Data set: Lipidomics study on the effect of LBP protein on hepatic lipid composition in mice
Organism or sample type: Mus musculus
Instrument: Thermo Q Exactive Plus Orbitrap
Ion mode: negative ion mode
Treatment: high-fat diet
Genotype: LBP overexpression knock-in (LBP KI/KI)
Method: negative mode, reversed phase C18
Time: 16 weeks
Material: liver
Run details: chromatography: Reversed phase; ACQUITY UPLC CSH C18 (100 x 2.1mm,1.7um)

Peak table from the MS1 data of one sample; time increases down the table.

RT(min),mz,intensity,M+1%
1.68,205.0237,4.7e4,-
1.68,1019.6057,4.5e4,-
1.68,527.3917,4.4e4,-
1.68,229.1790,4.3e4,-
1.68,223.1321,3.7e4,-
1.68,258.0772,3.5e4,-
1.70,648.2888,2.4e5,43
1.70,504.3062,2.3e5,30
1.70,584.2365,2.0e5,27
1.70,362.2347,2.0e5,-
1.70,652.2226,1.3e5,-
1.70,301.5436,1.3e5,-
1.70,716.2751,1.3e5,-
1.70,694.2843,1.2e5,-
1.70,348.9379,9.8e4,-
1.70,325.1999,8.2e4,-
1.70,698.2196,8.1e4,-
1.70,786.2713,7.8e4,-
1.70,559.3007,6.5e4,-
1.70,639.2725,6.4e4,-
1.70,501.3006,5.3e4,-
1.70,216.0341,4.8e4,-
1.70,299.1843,4.8e4,-
1.70,546.2791,3.8e4,-
1.70,778.2432,3.8e4,-
1.73,700.3019,1.9e5,-
1.73,724.3014,1.1e5,-
1.73,554.2989,1.1e5,-
1.73,577.2720,8.3e4,-
1.73,762.2710,7.4e4,-
1.73,612.2880,7.1e4,-
1.73,222.0477,6.1e4,-
1.73,312.2241,5.5e4,-
1.73,313.2000,5.3e4,-
1.73,205.0498,4.7e4,-
1.73,700.3368,4.3e4,-
1.75,630.2323,1.4e5,-
1.75,422.9420,1.1e5,-
1.75,204.9916,8.9e4,-
1.75,238.9168,8.6e4,-
1.75,567.3357,7.4e4,-
1.75,241.1791,5.2e4,-
1.75,768.2885,4.9e4,-
1.75,676.3406,4.9e4,-
1.75,792.2894,4.4e4,-
1.75,383.8783,4.2e4,-
1.75,259.0340,4.1e4,-
1.75,637.2535,3.9e4,-
1.75,245.1012,3.8e4,-
1.75,225.1476,3.7e4,-
1.77,217.0279,2.1e5,-
1.77,528.2696,1.5e5,44
1.77,378.0864,6.1e4,-
1.77,503.2834,5.9e4,-
1.77,665.2883,4.8e4,-
1.77,257.2103,4.3e4,-
1.77,209.0802,3.8e4,-
1.79,388.2502,1.9e5,34
1.79,658.3302,1.7e5,36
1.79,496.2650,1.3e5,34
1.79,526.3116,1.1e5,43
1.79,279.0369,8.1e4,-
1.79,551.2570,5.8e4,-
1.79,522.2808,4.4e4,-
1.82,504.2699,6.3e4,-
1.82,275.0179,5.9e4,-
1.82,243.1947,4.6e4,-
1.82,318.9049,4.4e4,-
1.82,214.9924,4.3e4,-
1.82,289.1272,3.7e4,-
1.84,469.0181,1.0e5,-
1.84,615.3458,6.9e4,-
1.84,462.2656,5.8e4,-
1.84,400.9065,5.4e4,-
1.84,726.3168,5.3e4,-
1.84,226.9640,4.7e4,-
1.84,343.0048,4.5e4,-
1.84,253.9634,4.5e4,-
1.84,326.2680,4.0e4,-
1.84,229.0132,3.7e4,-
1.84,232.9128,3.5e4,-
1.86,286.9678,2.2e5,-
1.86,379.0801,1.4e5,-
1.86,354.9547,1.3e5,-
1.86,526.2904,1.2e5,-
1.86,404.1019,8.1e4,-
1.86,524.8460,5.9e4,-
1.86,523.0861,4.3e4,-
1.86,295.0231,4.3e4,-
1.88,552.3273,8.2e4,36
1.88,324.9218,5.6e4,-
1.88,490.9294,5.3e4,-
1.88,506.9025,5.2e4,-
1.88,416.9250,5.0e4,-
1.88,370.9720,4.5e4,-
1.88,484.9121,4.5e4,-
1.91,502.2912,2.7e5,25
1.91,367.9041,6.7e4,-
1.91,585.3015,6.6e4,-
1.91,530.8632,5.4e4,-
1.91,213.0134,5.4e4,-
1.93,249.8060,6.5e4,-
1.95,462.8762,9.1e4,-
1.95,360.9718,7.4e4,-
1.95,256.9348,4.8e4,-
1.95,514.8897,4.8e4,-
1.95,472.8321,4.0e4,-
1.95,558.9161,3.9e4,-
1.95,428.9588,3.6e4,-
1.97,228.7968,1.4e5,-
1.97,384.9328,6.4e4,-
1.97,229.9963,5.0e4,-
1.97,464.2750,3.6e4,-
2.00,608.3530,1.0e5,-
2.00,616.3581,5.3e4,-
2.00,554.2857,5.0e4,-
2.00,203.0906,4.3e4,-
2.00,205.0237,4.0e4,-
2.00,294.9514,3.6e4,-
2.02,213.0750,7.1e4,-
2.02,254.9740,4.4e4,-
2.04,760.2623,1.7e5,-
2.04,685.2496,1.4e5,-
2.04,720.3281,1.3e5,58
2.04,624.3480,8.6e4,-
2.04,782.2973,8.0e4,-
2.04,329.2311,7.8e4,-
2.04,594.3380,7.3e4,-
2.04,722.2951,6.8e4,-
2.04,270.2137,5.6e4,-
2.06,1103.6451,2.4e5,63
2.06,666.2725,1.4e5,34
2.06,1171.6300,1.2e5,63
2.06,211.0803,1.2e5,-
2.06,230.0627,1.1e5,-
2.06,316.2553,1.1e5,-
2.06,233.1012,1.1e5,-
2.06,640.3904,7.0e4,-
2.06,788.3145,6.4e4,-
2.06,813.2790,5.5e4,-
2.06,728.2419,5.1e4,-
2.09,686.2556,2.7e5,-
2.09,652.3406,2.1e5,32
2.09,754.2440,2.0e5,-
2.09,822.2311,1.5e5,-
2.09,557.3172,1.4e5,-
2.09,600.2831,1.3e5,-
2.09,339.2516,1.0e5,-
2.09,255.1583,8.8e4,-
2.09,295.0821,8.3e4,-
2.09,734.2580,7.7e4,-
2.09,640.2517,7.5e4,-
2.09,214.9503,5.6e4,-
2.09,269.1375,4.8e4,-
2.09,209.1164,3.6e4,-
2.11,592.2897,2.5e5,21
2.11,1061.6734,2.0e5,57
2.11,654.3074,1.4e5,-
2.11,708.2397,1.2e5,-
2.11,528.3060,1.1e5,-
2.11,660.2774,1.1e5,-
2.11,287.2208,1.1e5,-
2.11,641.3747,9.2e4,-
2.11,650.3042,6.9e4,-
2.11,294.1770,6.5e4,-
2.11,277.9711,5.8e4,-
2.13,295.2257,2.3e5,26
2.13,540.3652,2.0e5,-
2.13,638.3638,1.4e5,-
2.13,812.2753,1.4e5,-
2.13,874.2448,1.2e5,-
2.13,301.5423,8.1e4,-
2.13,599.2901,7.4e4,-
2.13,850.2851,6.5e4,-
2.13,890.2195,4.9e4,-
2.15,947.6049,2.2e5,61
2.15,215.0197,1.6e5,-
2.15,582.2327,1.5e5,-
2.15,696.2997,1.2e5,-
2.15,610.3687,9.0e4,-
2.15,343.2467,8.9e4,-
2.15,495.3768,8.9e4,-
2.15,271.0904,8.2e4,-
2.15,457.3143,7.5e4,-
2.15,556.3150,6.6e4,-
2.18,702.3169,2.3e5,26
2.18,255.2311,2.1e5,-
2.18,506.3217,1.8e5,40
2.18,341.2310,1.3e5,-
2.18,632.3380,1.1e5,-
2.18,770.3036,1.1e5,-
2.18,536.2359,8.5e4,-
2.18,618.3054,6.0e4,-
2.18,215.0651,5.2e4,-
2.18,228.9747,5.0e4,-
2.18,341.2675,4.8e4,-
2.20,588.2502,2.3e5,37
2.20,656.2369,1.0e5,-
2.20,650.2201,1.0e5,-
2.20,564.2884,8.4e4,-
2.20,307.1895,6.0e4,-
2.20,203.0906,6.0e4,-
2.20,363.8736,4.5e4,-
2.22,764.2871,9.5e4,-
2.22,510.2333,9.1e4,-
2.22,973.6198,7.5e4,-
2.22,416.9251,5.3e4,-
2.22,253.1427,4.5e4,-
2.22,335.0584,4.0e4,-
2.24,819.2485,7.3e4,-
2.24,255.1946,4.8e4,-
2.24,217.1062,4.5e4,-
2.26,729.2743,2.7e5,35
2.26,592.3586,1.3e5,46
2.26,683.2773,8.5e4,-
2.26,750.2409,7.6e4,-
2.26,404.1020,7.6e4,-
2.26,578.2173,7.2e4,-
2.26,767.2274,7.0e4,-
2.26,590.3047,6.6e4,-
2.26,658.3543,5.6e4,-
2.26,205.0238,5.6e4,-
2.26,283.0663,5.4e4,-
2.26,229.9964,5.3e4,-
2.26,293.2102,4.7e4,-
2.26,229.1790,4.5e4,-
2.29,506.2856,8.1e4,-
2.29,719.2654,7.9e4,-
2.29,221.0648,7.2e4,-
2.29,744.2224,7.0e4,-
2.29,390.2654,6.7e4,-
2.29,698.2302,6.0e4,-
2.29,270.2138,6.0e4,-
2.29,241.1790,5.6e4,-
2.29,332.9197,5.4e4,-
2.29,630.2391,5.2e4,-
2.29,539.1351,4.0e4,-
2.29,305.9154,3.9e4,-
2.29,664.3824,3.9e4,-
2.29,949.2045,3.6e4,-
2.31,797.2610,1.6e5,36
2.31,608.2491,1.3e5,-
2.31,751.2634,1.0e5,-
2.31,676.2352,9.0e4,-
2.31,657.2751,8.4e4,-
2.31,469.0183,7.9e4,-
2.31,562.2520,6.0e4,-
2.31,871.2651,5.8e4,-
2.31,484.9124,5.1e4,-
2.31,438.9155,4.7e4,-
2.31,766.2175,4.4e4,-
2.31,343.0048,3.7e4,-
2.31,598.2412,3.6e4,-
2.33,803.2784,2.0e5,35
2.33,215.0179,1.1e5,-
2.33,699.2398,1.1e5,-
2.33,682.2539,1.0e5,-
2.33,865.2471,8.7e4,-
2.33,697.2833,6.9e4,-
2.33,378.0863,5.9e4,-
2.33,725.2617,4.7e4,-
2.33,279.0370,4.4e4,-
2.33,257.2102,4.2e4,-
2.33,216.0341,3.9e4,-
2.35,684.4055,5.2e4,-
2.35,558.9164,4.6e4,-
2.35,306.9663,4.4e4,-
2.35,544.2643,4.3e4,-
2.35,646.2036,4.2e4,-
2.38,664.4158,1.7e5,45
2.38,698.4202,7.1e4,-
2.38,204.9917,4.4e4,-
2.40,655.4178,7.8e4,56
2.40,236.0133,7.5e4,-
2.40,622.3309,6.5e4,-
2.40,508.3009,3.7e4,-
2.42,511.3010,2.2e5,25
2.42,526.3483,1.1e5,-
2.42,504.3069,5.4e4,-
2.42,680.4111,3.9e4,-
2.44,217.1060,4.0e4,-
2.49,436.2806,1.0e5,-
2.49,360.9719,6.4e4,-
2.49,300.8999,4.4e4,-
2.51,400.9064,5.3e4,-
2.53,552.3644,7.6e4,37
2.55,466.2911,1.8e5,24
2.55,297.9835,5.0e4,-
2.55,215.0238,4.0e4,-
2.58,422.9422,9.9e4,-
2.58,468.8937,4.2e4,-
2.58,312.2524,3.6e4,-
2.62,471.3774,1.0e5,36
2.62,553.2839,8.3e4,-
2.62,461.3489,5.4e4,-
2.62,762.4140,4.5e4,-
2.65,336.8567,1.1e5,-
2.65,410.8621,6.7e4,-
2.65,540.8187,5.8e4,-
2.65,324.9220,5.2e4,-
2.65,586.8165,4.6e4,-
2.65,310.8556,4.6e4,-
2.65,404.8436,4.0e4,-
2.65,450.8419,4.0e4,-
2.65,518.8288,3.8e4,-
2.65,430.8586,3.7e4,-
2.65,386.8922,3.5e4,-
2.69,452.8604,3.5e4,-
2.71,211.8810,6.3e4,-
2.71,613.3325,5.1e4,-
2.74,566.8343,4.3e4,-
2.76,490.9294,6.0e4,-
2.76,436.8749,5.6e4,-
2.76,238.9300,4.5e4,-
2.76,560.8826,3.9e4,-
2.76,316.0342,3.7e4,-
2.78,502.8558,4.2e4,-
2.78,720.4417,4.2e4,-
2.78,660.8203,4.1e4,-
2.78,650.8652,4.0e4,-
2.78,414.8868,3.5e4,-
2.80,514.3830,2.2e5,31
2.80,636.3828,6.5e4,-
2.80,570.8432,4.0e4,-
2.83,487.3643,2.5e5,29
2.83,215.0237,4.1e4,-
2.83,270.7493,3.9e4,-
2.83,428.9588,3.9e4,-
2.85,541.4189,7.0e4,-
2.85,565.3804,6.9e4,-
2.85,213.0135,4.8e4,-
2.85,642.3584,3.6e4,-
2.87,214.9983,9.4e4,-
2.87,377.2702,7.6e4,-
2.87,762.2916,7.3e4,-
2.87,326.2679,7.1e4,-
2.87,715.2909,6.2e4,-
2.87,498.8464,4.4e4,-
2.89,201.0362,1.8e5,-
2.89,612.3853,1.6e5,37
2.89,902.2762,1.6e5,59
2.89,782.2742,1.1e5,-
2.89,694.3042,9.9e4,-
2.89,970.2640,9.0e4,-
2.89,736.2700,8.9e4,56
2.89,696.3021,5.9e4,-
2.89,804.2574,5.8e4,-
2.89,856.2779,5.4e4,-
2.89,275.1118,4.4e4,-
2.89,810.3281,4.4e4,-
2.89,335.0588,4.2e4,-
2.92,834.2905,2.5e5,46
2.92,1091.7203,2.5e5,55
2.92,230.9540,2.4e5,-
2.92,840.3070,2.4e5,26
2.92,620.3203,2.2e5,33
2.92,626.3177,2.0e5,33
2.92,306.9354,1.9e5,-
2.92,652.3202,1.8e5,26
2.92,720.3067,1.5e5,-
2.92,1159.7067,1.3e5,41
2.92,280.9363,1.1e5,-
2.92,710.2882,1.0e5,42
2.92,585.3494,9.7e4,-
2.92,713.2816,9.2e4,-
2.92,908.2941,8.8e4,-
2.92,682.3384,8.7e4,-
2.92,688.3084,8.4e4,-
2.92,781.2678,8.0e4,-
2.92,748.3589,7.3e4,-
2.92,650.2662,6.7e4,-
2.92,896.2587,5.9e4,-
2.92,680.3717,5.8e4,-
2.92,669.4056,5.2e4,-
2.92,849.2546,5.1e4,-
2.92,716.2897,5.0e4,-
2.92,818.3134,5.0e4,-
2.92,568.1134,5.0e4,-
2.92,289.0654,4.4e4,-
2.92,371.8986,4.2e4,-
2.92,467.2393,3.6e4,-
2.92,209.0801,3.5e4,-
2.94,210.9479,1.9e5,-
2.94,850.2619,1.1e5,-
2.94,204.9551,9.5e4,-
2.94,788.2933,8.4e4,42
2.94,840.2415,6.3e4,-
2.94,299.2207,4.9e4,-
2.94,281.1739,4.5e4,-
2.94,297.1686,4.4e4,-
2.94,303.1429,4.2e4,-
2.94,269.1376,4.1e4,-
2.96,714.2877,1.3e5,-
2.96,666.3950,8.5e4,42
2.96,314.2399,6.0e4,-
2.96,222.0477,5.7e4,-
2.96,750.3263,5.2e4,-
2.96,668.2825,5.0e4,-
2.96,830.2791,5.0e4,-
2.96,866.2281,4.4e4,-
